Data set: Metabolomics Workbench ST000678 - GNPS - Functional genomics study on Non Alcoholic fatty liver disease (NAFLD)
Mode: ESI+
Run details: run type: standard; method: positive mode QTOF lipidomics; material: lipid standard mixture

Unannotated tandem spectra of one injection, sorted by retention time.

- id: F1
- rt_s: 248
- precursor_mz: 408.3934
408.3913 : 1.2, 391.2834 : 87.5, 279.1585 : 14.5,
261.1482 : 5.0, 167.0329 : 16.8, 149.0228 : 100.0,
121.0273 : 1.1, 113.1324 : 3.3, 71.0874 : 2.9,
57.0728 : 1.6
END

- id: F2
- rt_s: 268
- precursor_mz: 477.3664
477.3648 : 100.0, 460.2949 : 5.0, 460.2787 : 11.0,
442.3274 : 4.4, 436.3442 : 2.6, 436.3161 : 9.6,
436.2964 : 12.3, 391.2936 : 1.7, 376.2913 : 7.3,
301.1471 : 1.5, 301.1348 : 0.7, 119.0869 : 1.8,
87.0728 : 0.8, 86.0728 : 4.9, 59.0638 : 38.6
END

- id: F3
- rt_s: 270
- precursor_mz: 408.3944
408.3914 : 2.0, 391.2830 : 57.7, 279.1590 : 10.0,
261.1549 : 4.6, 167.0343 : 15.4, 149.0227 : 100.0,
130.1606 : 1.2, 113.1323 : 3.0, 71.0856 : 3.6,
59.0641 : 1.2, 57.0720 : 2.1
END

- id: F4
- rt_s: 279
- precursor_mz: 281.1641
281.1654 : 33.6, 207.0927 : 19.2, 206.0886 : 7.7,
205.0862 : 2.9, 198.1274 : 1.3, 151.0285 : 100.0,
150.0260 : 82.0, 149.0226 : 52.7, 123.0326 : 2.6,
121.0298 : 3.8, 84.0822 : 1.4, 57.0762 : 1.6
END

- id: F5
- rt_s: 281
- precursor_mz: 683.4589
683.4549 : 100.0, 666.4568 : 2.1, 625.4532 : 0.7,
623.3121 : 14.1, 623.1821 : 0.7, 579.5423 : 1.3,
545.2679 : 1.3, 413.2595 : 2.7, 301.1492 : 4.2,
293.2132 : 2.3, 59.0637 : 4.5
END

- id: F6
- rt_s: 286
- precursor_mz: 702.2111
702.2130 : 100.0, 685.1871 : 2.5, 667.1749 : 12.7,
651.1476 : 1.9, 519.1398 : 3.5, 503.1085 : 1.6,
463.1300 : 1.6, 445.1190 : 39.1, 429.0886 : 38.3,
371.1007 : 52.2, 355.0699 : 45.9, 341.0178 : 20.3,
315.0933 : 2.6, 297.0821 : 8.4, 281.0506 : 13.7,
266.9986 : 7.5, 223.0633 : 11.0, 207.0309 : 2.9
END

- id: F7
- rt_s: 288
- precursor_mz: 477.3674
477.3680 : 100.0, 475.8413 : 0.5, 460.3173 : 2.6,
460.2814 : 5.0, 460.2519 : 0.5, 460.2053 : 1.0,
459.2459 : 1.0, 442.3174 : 1.0, 436.3000 : 1.3,
416.9757 : 2.0, 391.2797 : 1.2, 301.1313 : 1.3,
199.1446 : 0.9, 149.0279 : 0.7, 149.0161 : 0.6,
88.1150 : 2.1, 86.0733 : 1.5, 59.0629 : 37.4
END

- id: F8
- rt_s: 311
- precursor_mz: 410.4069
410.4062 : 100.0, 393.2866 : 59.7, 357.2820 : 9.1,
352.3571 : 3.9, 281.1626 : 6.0, 280.1602 : 1.8,
263.1541 : 2.0, 169.0373 : 4.4, 168.0395 : 4.6,
167.0337 : 7.6, 151.0277 : 18.0, 150.0259 : 27.1,
149.0223 : 34.7, 132.1369 : 25.0, 113.1346 : 2.2,
88.1158 : 1.6, 71.0890 : 1.4, 59.0629 : 37.8
END

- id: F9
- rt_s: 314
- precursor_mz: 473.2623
473.2645 : 100.0, 415.2803 : 2.6, 414.2650 : 5.3,
413.2654 : 34.3, 301.1382 : 2.3, 195.0677 : 0.6,
59.0629 : 14.1
END

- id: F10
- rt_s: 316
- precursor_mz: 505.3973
505.3961 : 100.0, 496.8789 : 11.8, 496.8584 : 4.0,
470.2852 : 5.2, 392.2893 : 16.1, 391.2841 : 3.6,
227.1016 : 2.7, 149.0234 : 1.5, 133.0824 : 2.4,
115.0908 : 0.6, 115.0802 : 0.6, 85.0659 : 1.7,
59.0617 : 20.0
END

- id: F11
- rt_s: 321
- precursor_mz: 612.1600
612.1637 : 100.0, 595.1383 : 25.0, 499.1056 : 0.8,
487.0525 : 2.4, 373.0807 : 7.5, 371.0977 : 5.0,
355.0688 : 73.9, 299.0607 : 8.2, 297.0828 : 49.7,
281.0507 : 72.0, 267.0019 : 6.3, 265.0170 : 0.8,
248.9820 : 0.7, 223.0624 : 21.2, 207.0312 : 8.7
END

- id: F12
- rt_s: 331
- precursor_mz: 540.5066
540.5137 : 100.0, 523.4234 : 11.7, 523.4059 : 8.3,
523.3894 : 2.8, 505.3921 : 6.6, 464.4326 : 10.5,
453.3999 : 4.7, 327.1978 : 11.9, 262.1097 : 1.2,
261.1064 : 10.6, 253.1080 : 1.9, 235.0956 : 2.2,
191.1075 : 3.4, 191.0989 : 3.0, 165.0883 : 4.7,
149.1023 : 2.7, 88.1155 : 10.4, 59.0628 : 21.6
END

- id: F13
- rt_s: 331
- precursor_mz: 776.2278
776.2332 : 100.0, 741.1904 : 16.9, 725.1700 : 1.1,
519.1391 : 5.1, 503.1072 : 14.0, 445.1201 : 21.0,
429.0884 : 20.2, 415.0371 : 2.1, 389.1132 : 2.7,
371.1013 : 36.4, 355.0701 : 32.0, 341.0182 : 11.5,
297.0818 : 5.4, 281.0511 : 13.7, 266.9993 : 4.8,
223.0632 : 4.7, 207.0327 : 1.6, 147.0650 : 0.9
END

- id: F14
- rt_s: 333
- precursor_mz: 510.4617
510.4628 : 100.0, 493.4174 : 5.5, 493.3689 : 1.7,
492.2740 : 1.1, 469.3249 : 14.2, 452.4014 : 2.9,
450.2429 : 2.1, 409.2524 : 1.5, 329.1717 : 0.9,
255.2218 : 0.6, 241.1023 : 0.6, 232.1264 : 0.8,
223.0899 : 0.7, 184.0668 : 1.9, 182.1227 : 1.2,
59.0632 : 18.2
END

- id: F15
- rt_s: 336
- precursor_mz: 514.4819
514.4825 : 100.0, 497.4133 : 2.4, 497.3645 : 6.2,
497.2733 : 1.2, 496.3766 : 1.2, 456.3647 : 4.5,
433.3875 : 2.2, 413.2661 : 26.2, 301.1376 : 3.7,
301.1236 : 2.8, 284.2993 : 0.9, 284.2791 : 3.6,
247.1243 : 9.6, 125.0241 : 1.2, 113.0645 : 3.2,
100.1142 : 2.7, 88.1133 : 49.7, 59.0598 : 1.2
END

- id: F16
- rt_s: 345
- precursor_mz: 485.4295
485.4279 : 100.0, 468.3446 : 13.0, 301.1343 : 2.6,
95.0628 : 1.5, 71.0589 : 5.1, 59.0625 : 37.8
END

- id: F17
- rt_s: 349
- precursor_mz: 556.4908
556.4908 : 100.0, 539.4437 : 1.5, 539.4030 : 6.7,
521.4824 : 1.0, 521.4614 : 0.7, 500.3242 : 1.3,
414.2802 : 1.8, 371.2263 : 18.3, 301.1305 : 1.0,
269.1007 : 1.2, 251.0948 : 0.7, 223.0982 : 0.9,
133.0887 : 0.7, 133.0832 : 2.6, 89.0557 : 0.8,
88.1134 : 35.1, 88.0707 : 0.8, 59.0624 : 1.1
END

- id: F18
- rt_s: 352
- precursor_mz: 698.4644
681.6324 : 1.8, 681.4684 : 100.0, 681.4110 : 4.6,
680.4979 : 2.3, 663.4631 : 3.6, 654.3369 : 1.8,
611.3710 : 2.0, 551.4830 : 3.7, 547.3957 : 66.7,
529.3915 : 27.4, 413.3252 : 41.3, 308.1658 : 2.8,
267.2680 : 11.0, 151.1468 : 2.0, 135.0800 : 3.7,
129.0546 : 2.1, 119.0848 : 10.9, 88.1126 : 16.9
END

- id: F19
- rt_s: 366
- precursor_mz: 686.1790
686.1817 : 100.0, 669.1548 : 4.5, 669.1333 : 1.1,
447.1002 : 1.4, 429.0864 : 11.1, 391.2902 : 5.8,
391.2703 : 1.8, 373.0824 : 4.0, 371.1002 : 44.2,
355.0688 : 52.9, 341.0289 : 1.8, 341.0099 : 1.1,
297.0809 : 12.2, 281.0483 : 17.0, 266.9954 : 4.9,
223.0648 : 9.2, 207.0296 : 3.6, 149.0250 : 3.2
END

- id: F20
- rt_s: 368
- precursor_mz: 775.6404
775.6410 : 18.2, 717.5875 : 100.0, 184.0726 : 19.5
END

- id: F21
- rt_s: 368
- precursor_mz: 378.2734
378.2722 : 100.0, 369.2638 : 44.4, 264.2700 : 14.9,
256.9578 : 5.4, 162.9495 : 16.7, 118.9278 : 2.7,
100.1131 : 8.7, 86.0986 : 3.9, 83.0922 : 1.5
END

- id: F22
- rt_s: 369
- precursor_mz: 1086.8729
1086.8652 : 51.7, 820.0930 : 2.2, 740.5902 : 5.4,
740.5475 : 1.2, 739.6306 : 1.7, 739.5701 : 60.0,
718.5939 : 7.1, 717.5841 : 100.0, 680.5187 : 1.5,
680.4919 : 7.4, 556.5066 : 4.7, 184.0721 : 10.5
END

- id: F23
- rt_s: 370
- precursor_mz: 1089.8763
1089.8727 : 89.1, 741.5982 : 1.9, 741.5605 : 1.6,
740.5751 : 11.5, 739.5667 : 100.0, 737.2063 : 2.1,
724.5895 : 1.9, 723.6462 : 1.5, 723.6306 : 1.8,
723.5958 : 20.1, 720.5967 : 2.1, 718.5691 : 3.1,
681.5146 : 1.8, 681.4836 : 2.6, 680.4855 : 9.2,
664.5146 : 4.0, 556.4986 : 2.2, 540.5310 : 1.6
END

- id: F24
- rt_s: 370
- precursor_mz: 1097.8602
1097.8551 : 64.1, 740.5703 : 5.9, 739.5695 : 100.0,
680.4954 : 16.7, 556.5037 : 6.1
END

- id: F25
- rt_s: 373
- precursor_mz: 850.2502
850.2471 : 100.0, 815.2086 : 16.5, 577.1228 : 2.6,
519.1366 : 3.3, 503.1052 : 5.0, 445.1171 : 18.5,
429.0863 : 13.9, 415.0357 : 1.5, 389.1106 : 1.0,
371.1003 : 27.3, 355.0693 : 34.1, 341.0170 : 8.7,
297.0818 : 3.2, 281.0504 : 8.1, 266.9982 : 3.5,
223.0628 : 2.9, 221.0842 : 1.1, 207.0313 : 1.0
END

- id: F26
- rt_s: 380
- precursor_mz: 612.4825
612.4833 : 100.0, 577.4539 : 1.3, 556.4301 : 2.1,
556.4062 : 1.1, 556.3049 : 8.9, 549.4477 : 1.9,
539.3928 : 37.2, 521.3812 : 9.4, 500.2440 : 5.5,
477.3929 : 12.8, 444.1834 : 1.1, 287.1087 : 2.9,
269.1013 : 24.1, 251.0912 : 14.6, 233.0832 : 1.5,
225.1135 : 4.8, 223.0963 : 6.1, 167.0360 : 1.2
END

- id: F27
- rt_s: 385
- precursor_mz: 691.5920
691.5963 : 25.9, 689.3184 : 1.1, 523.4739 : 1.3,
435.2746 : 1.3, 413.2633 : 100.0, 301.1393 : 31.1,
88.1127 : 2.9
END

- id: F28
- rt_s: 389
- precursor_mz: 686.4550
669.5388 : 1.5, 537.4903 : 5.1, 523.4714 : 36.2,
441.3387 : 1.6, 441.3156 : 8.1, 427.2968 : 3.9,
413.2910 : 9.1, 408.3021 : 3.1, 391.2849 : 100.0,
355.0672 : 1.3, 285.2496 : 1.9, 279.1597 : 31.7,
261.1490 : 2.9, 205.0867 : 8.3, 185.0787 : 2.3,
167.0323 : 8.8, 149.0232 : 29.7, 113.1316 : 2.7
END

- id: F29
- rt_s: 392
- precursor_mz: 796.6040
796.5984 : 100.0, 793.9865 : 6.8, 580.5375 : 11.7,
580.5192 : 5.7, 579.5328 : 93.3, 327.2880 : 3.9,
198.9736 : 11.2
END

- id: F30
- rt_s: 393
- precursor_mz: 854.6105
837.5533 : 48.5, 824.4804 : 10.3, 813.5037 : 8.2,
813.4634 : 2.7, 796.5594 : 5.4, 796.5099 : 100.0,
794.5282 : 5.4, 794.4850 : 35.1, 767.5285 : 8.0,
580.5504 : 4.6, 580.5323 : 17.9, 579.5332 : 42.6,
413.2708 : 3.9, 391.2912 : 11.4, 309.2803 : 21.0,
291.2327 : 4.9, 247.1998 : 6.0, 149.0240 : 7.3
END

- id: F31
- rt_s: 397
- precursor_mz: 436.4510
436.4505 : 100.0, 419.3218 : 1.7, 401.2080 : 2.5,
395.1065 : 3.3, 391.2850 : 64.4, 377.1316 : 13.6,
354.3730 : 26.6, 279.1570 : 4.9, 217.0511 : 1.8,
167.0341 : 8.1, 149.0223 : 29.6, 113.1327 : 1.3,
85.1047 : 0.8, 71.0839 : 1.1, 59.0639 : 1.6,
57.0729 : 2.2
END

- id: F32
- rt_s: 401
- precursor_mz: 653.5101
653.5103 : 100.0, 593.3475 : 0.7, 413.2597 : 2.5,
59.0632 : 10.6
END

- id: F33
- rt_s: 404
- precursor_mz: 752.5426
752.5420 : 57.2, 580.5368 : 15.5, 579.5342 : 100.0
END

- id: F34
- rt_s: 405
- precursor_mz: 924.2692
924.2681 : 100.0, 889.2296 : 17.6, 651.1424 : 1.6,
577.1254 : 1.1, 519.1371 : 3.7, 503.1069 : 3.6,
445.1190 : 17.5, 429.0878 : 22.5, 415.0366 : 1.1,
371.1006 : 26.7, 355.0695 : 25.7, 341.0166 : 7.9,
297.0817 : 2.2, 281.0504 : 6.1, 266.9972 : 2.9,
223.0631 : 2.0, 221.0831 : 1.1, 207.0316 : 0.8
END

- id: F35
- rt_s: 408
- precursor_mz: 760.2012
760.1989 : 100.0, 503.0927 : 0.7, 445.1193 : 2.5,
429.0974 : 3.8, 429.0761 : 1.8, 373.0848 : 1.4,
371.0997 : 31.7, 355.1029 : 0.8, 355.0688 : 25.9,
355.0327 : 1.2, 341.0264 : 1.6, 341.0069 : 2.0,
297.0807 : 3.5, 281.0509 : 5.7, 267.0176 : 0.7,
266.9987 : 3.7, 223.0614 : 3.7, 207.0328 : 2.4
END

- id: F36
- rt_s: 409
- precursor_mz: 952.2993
908.5269 : 12.6, 892.4791 : 100.0, 451.2312 : 8.9
END

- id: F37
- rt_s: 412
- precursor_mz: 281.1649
281.1667 : 31.5, 239.1502 : 1.9, 207.0897 : 16.0,
206.0950 : 4.3, 206.0875 : 2.6, 205.0864 : 5.0,
151.0274 : 100.0, 150.0263 : 72.5, 149.0228 : 54.3,
123.0338 : 1.9, 122.0393 : 1.5, 122.0264 : 1.4,
121.0278 : 5.6, 58.0743 : 1.1, 57.0709 : 1.4
END

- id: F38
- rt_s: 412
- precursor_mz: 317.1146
317.1141 : 100.0, 258.2532 : 8.5, 256.9880 : 16.9,
256.9608 : 2.1, 88.1141 : 3.7
END

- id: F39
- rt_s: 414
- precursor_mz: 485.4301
284.2648 : 27.4, 283.2556 : 13.7, 256.2656 : 26.0,
256.2487 : 78.1, 229.2318 : 49.3, 228.2334 : 24.6,
155.0585 : 20.2, 71.0639 : 27.4, 59.0632 : 100.0
END

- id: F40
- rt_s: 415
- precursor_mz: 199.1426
199.1417 : 47.8, 181.1185 : 13.1, 169.0841 : 10.6,
158.0102 : 39.1, 157.9751 : 100.0, 157.0943 : 4.9,
140.0687 : 5.5, 140.0031 : 13.8, 139.0945 : 5.5,
138.9638 : 4.1, 130.9630 : 4.5, 126.9705 : 8.8,
116.9464 : 21.5, 113.9811 : 7.1, 98.9742 : 50.1,
98.9614 : 23.0, 97.9960 : 8.1, 57.9379 : 15.4
END

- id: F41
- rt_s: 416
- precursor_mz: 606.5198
606.5127 : 100.0, 215.1252 : 0.5, 59.0616 : 8.3
END

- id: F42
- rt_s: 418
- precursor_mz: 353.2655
353.2617 : 100.0, 317.2581 : 1.9, 293.1744 : 4.2,
293.0306 : 3.7, 292.9859 : 2.3, 280.1721 : 1.8,
270.1360 : 2.7, 270.1069 : 9.0, 252.1591 : 2.2,
248.9420 : 1.7, 232.9230 : 2.1, 224.1328 : 3.7,
210.1182 : 2.4, 169.1026 : 2.8, 127.0915 : 2.9,
75.1021 : 6.6, 74.0977 : 27.5, 59.0650 : 3.0
END

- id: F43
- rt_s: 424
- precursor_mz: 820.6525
820.6522 : 21.7, 762.5988 : 100.0, 184.0730 : 10.3
END

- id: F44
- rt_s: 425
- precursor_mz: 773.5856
773.5956 : 16.0, 763.5994 : 3.0, 762.5990 : 100.0,
725.5057 : 11.3, 601.5177 : 3.9, 601.4945 : 1.4,
579.5312 : 2.3, 492.3379 : 1.8, 184.0728 : 10.8,
146.9814 : 1.4
END

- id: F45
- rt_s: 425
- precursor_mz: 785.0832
785.0807 : 45.0, 726.5145 : 30.4, 725.5089 : 100.0,
602.5236 : 15.1, 601.5132 : 65.3, 580.5583 : 3.2,
580.5262 : 3.9, 579.5332 : 31.3, 492.3407 : 3.6,
455.2541 : 5.5, 146.9817 : 13.3
END

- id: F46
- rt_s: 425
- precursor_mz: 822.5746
822.5712 : 6.9, 784.5951 : 1.7, 784.5693 : 3.3,
764.6053 : 100.0, 763.6049 : 16.5, 762.1689 : 1.1,
725.4905 : 1.1, 579.5445 : 2.1, 185.0742 : 2.1,
184.0724 : 8.0
END

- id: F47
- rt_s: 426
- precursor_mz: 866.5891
866.5871 : 100.0, 825.5647 : 1.3, 784.5771 : 65.7,
725.5173 : 12.9, 601.5203 : 4.8, 579.5460 : 1.7,
146.9858 : 0.7
END

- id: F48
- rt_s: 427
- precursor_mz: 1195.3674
1195.3633 : 100.0, 919.6141 : 4.2, 897.4869 : 3.1,
786.6123 : 2.9, 786.5756 : 1.0, 785.5999 : 19.0,
785.5823 : 2.9, 785.5637 : 2.9, 784.6074 : 18.3,
784.5773 : 35.6, 768.6188 : 3.8, 726.5246 : 1.9,
725.5092 : 5.6, 601.5157 : 9.9
END

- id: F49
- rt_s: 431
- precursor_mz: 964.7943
964.7915 : 63.4, 574.5156 : 100.0, 413.2656 : 18.4
END

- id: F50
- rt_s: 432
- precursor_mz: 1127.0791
575.5190 : 99.9, 574.5152 : 100.0
END

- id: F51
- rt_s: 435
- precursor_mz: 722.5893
581.5410 : 100.0, 580.5375 : 17.2, 579.5336 : 11.5
END

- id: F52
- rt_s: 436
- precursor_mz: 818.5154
818.5190 : 34.8, 759.5034 : 1.0, 758.4919 : 100.0,
715.4583 : 12.5, 488.2437 : 1.6, 445.2010 : 1.9,
432.2167 : 1.4
END

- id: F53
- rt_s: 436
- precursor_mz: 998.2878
998.2872 : 100.0, 995.1003 : 0.6, 963.2427 : 13.1,
947.2256 : 0.9, 725.1624 : 0.7, 519.1386 : 2.2,
503.1040 : 7.3, 445.1193 : 10.5, 429.0867 : 12.8,
415.0392 : 0.9, 371.0992 : 17.3, 355.0692 : 15.2,
341.0174 : 4.6, 297.0815 : 1.3, 281.0511 : 4.2,
266.9976 : 1.5, 223.0628 : 1.2, 221.0818 : 0.8
END

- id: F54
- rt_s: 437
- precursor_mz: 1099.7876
1099.7970 : 100.0, 742.5663 : 1.7, 742.5363 : 1.3,
721.5709 : 2.9, 720.5767 : 1.2, 720.5419 : 13.0,
586.2520 : 0.7, 580.5389 : 10.0, 580.5057 : 0.7,
579.5347 : 22.8, 575.5044 : 1.1, 574.5043 : 0.7,
327.2840 : 1.1
END

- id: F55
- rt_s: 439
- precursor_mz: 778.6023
778.6041 : 100.0, 776.0968 : 1.5, 743.6603 : 2.9,
743.6251 : 18.6, 743.5715 : 5.9, 720.5865 : 2.9,
720.5458 : 34.5, 720.5219 : 5.3, 579.5695 : 3.5,
579.5401 : 53.9, 579.5050 : 3.9, 473.3305 : 10.9,
221.0554 : 2.4, 221.0450 : 1.6, 184.0782 : 2.2,
184.0730 : 2.4, 184.0655 : 6.3, 59.0652 : 2.1
END

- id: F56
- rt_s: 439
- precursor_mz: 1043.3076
1043.3175 : 100.0, 764.5174 : 4.1, 59.0631 : 4.7
END

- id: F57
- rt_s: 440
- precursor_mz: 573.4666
573.4698 : 100.0, 556.4116 : 2.5, 538.4955 : 3.6,
528.3330 : 1.2, 468.4046 : 2.3, 440.3700 : 0.5,
412.3408 : 0.5, 384.3298 : 2.5, 279.1512 : 2.2,
59.0646 : 9.4
END

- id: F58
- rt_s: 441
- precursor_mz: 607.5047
607.4958 : 100.0, 551.3378 : 1.2, 547.3185 : 3.7,
301.1343 : 2.7, 59.0629 : 12.5
END

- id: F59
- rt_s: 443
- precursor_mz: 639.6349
639.6291 : 100.0, 622.4152 : 1.5, 534.5382 : 9.9,
249.1897 : 1.8, 88.1132 : 15.8
END

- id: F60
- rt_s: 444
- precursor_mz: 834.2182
834.2213 : 100.0, 831.5651 : 0.8, 503.1258 : 0.8,
447.0940 : 1.2, 445.1233 : 9.6, 429.0879 : 6.6,
371.1018 : 17.9, 355.0701 : 15.6, 341.0263 : 3.0,
341.0065 : 1.8, 297.0807 : 3.3, 281.0513 : 6.4,
267.0039 : 1.3, 266.9918 : 1.2, 223.0719 : 0.7,
223.0592 : 1.1, 207.0314 : 0.9
END

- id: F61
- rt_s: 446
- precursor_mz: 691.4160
691.4142 : 40.6, 413.2660 : 100.0, 411.9607 : 1.6,
301.1411 : 29.6
END

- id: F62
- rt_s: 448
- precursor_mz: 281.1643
281.1613 : 19.4, 207.0904 : 19.1, 206.0899 : 10.4,
205.0911 : 1.4, 205.0769 : 1.4, 203.0688 : 1.4,
151.0274 : 100.0, 150.0482 : 2.2, 150.0263 : 69.5,
149.0238 : 51.2, 123.0347 : 3.5, 122.0339 : 5.3,
121.0275 : 3.1, 84.0836 : 1.8, 65.0402 : 1.6,
57.0741 : 1.5
END

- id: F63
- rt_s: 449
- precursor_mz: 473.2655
473.2601 : 100.0, 414.2841 : 8.6, 413.2669 : 21.2,
210.9999 : 3.1, 59.0626 : 8.0
END

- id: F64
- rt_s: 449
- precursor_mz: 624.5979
624.6409 : 14.3, 624.5935 : 100.0, 624.5316 : 4.8,
624.4797 : 38.1, 624.3693 : 23.8
END

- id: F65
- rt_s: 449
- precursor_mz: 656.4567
639.4022 : 13.5, 621.4238 : 63.6, 609.3696 : 8.8,
591.3720 : 100.0, 579.3378 : 14.3, 579.3192 : 8.6,
549.3010 : 16.7, 351.1303 : 4.4, 339.0970 : 2.2,
337.0733 : 3.3, 309.0688 : 4.2, 309.0481 : 37.7,
281.0154 : 29.3, 266.1726 : 7.7, 252.9767 : 1.9
END

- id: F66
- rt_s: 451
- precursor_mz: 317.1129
317.1130 : 100.0, 300.2991 : 1.9, 300.1805 : 1.3,
300.1499 : 1.9, 299.1590 : 2.4, 298.9554 : 1.9,
298.8956 : 1.3, 282.2661 : 1.9, 275.1444 : 5.5,
264.2300 : 3.0, 257.0482 : 1.2, 256.9633 : 20.2,
256.8898 : 2.4, 215.0994 : 1.1, 210.9921 : 2.2,
128.9576 : 1.6, 98.9853 : 1.1, 88.1127 : 2.1
END

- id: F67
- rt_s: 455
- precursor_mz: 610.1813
610.1806 : 100.0, 577.1155 : 0.9, 575.4993 : 0.9,
489.0673 : 0.8, 415.0499 : 2.1, 415.0269 : 1.6,
400.9948 : 2.6, 400.9791 : 1.7, 400.9650 : 0.7,
355.0694 : 39.5, 326.9624 : 1.3, 295.0948 : 1.2,
281.0511 : 10.3, 268.9740 : 0.6, 267.0009 : 8.4,
221.0854 : 5.9, 207.0269 : 0.9, 147.0643 : 2.7
END

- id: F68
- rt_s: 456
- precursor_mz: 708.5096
708.5074 : 100.0, 663.4504 : 57.7, 607.3892 : 25.1,
551.3238 : 17.4, 495.2617 : 12.6, 439.2020 : 2.3
END

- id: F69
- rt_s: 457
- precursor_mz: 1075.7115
1075.7042 : 100.0, 1040.2637 : 1.0, 685.4326 : 93.4,
413.2642 : 13.0
END

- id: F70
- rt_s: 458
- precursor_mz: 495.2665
495.2639 : 100.0, 477.2244 : 3.4, 439.2022 : 28.0,
413.2699 : 13.9, 413.2481 : 4.1, 383.1740 : 1.9,
383.1502 : 8.8, 383.1274 : 2.4, 374.9427 : 1.2,
327.0761 : 16.2, 57.0759 : 0.7
END

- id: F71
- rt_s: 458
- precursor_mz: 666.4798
664.3270 : 2.2, 610.3991 : 100.0, 609.3995 : 30.0,
608.3726 : 3.1, 554.3346 : 53.2, 553.3280 : 39.9,
552.3304 : 8.0, 498.2743 : 40.9, 497.2681 : 41.3,
496.2692 : 10.7, 442.2190 : 6.2, 441.2194 : 5.1,
441.2005 : 11.5, 440.2026 : 11.6, 439.2071 : 3.1,
385.1418 : 3.1
END

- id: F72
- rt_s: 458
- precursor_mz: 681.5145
664.4534 : 100.0, 663.4471 : 2.9, 608.3915 : 38.4,
607.3883 : 5.7, 552.3292 : 22.6, 551.3262 : 6.9,
496.2668 : 15.2, 495.2631 : 7.1, 440.2053 : 3.5,
439.1974 : 2.4
END

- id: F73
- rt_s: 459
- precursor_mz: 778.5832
778.5844 : 100.0, 761.6122 : 3.5, 743.6206 : 20.6,
665.4534 : 2.5, 593.5485 : 1.6, 461.2835 : 2.7,
304.2584 : 2.2, 221.0466 : 1.9, 116.1457 : 13.7,
116.1080 : 1.0, 116.0278 : 1.4
END

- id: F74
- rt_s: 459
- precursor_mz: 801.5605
801.5540 : 100.0, 139.1215 : 45.7, 138.0929 : 2.3
END
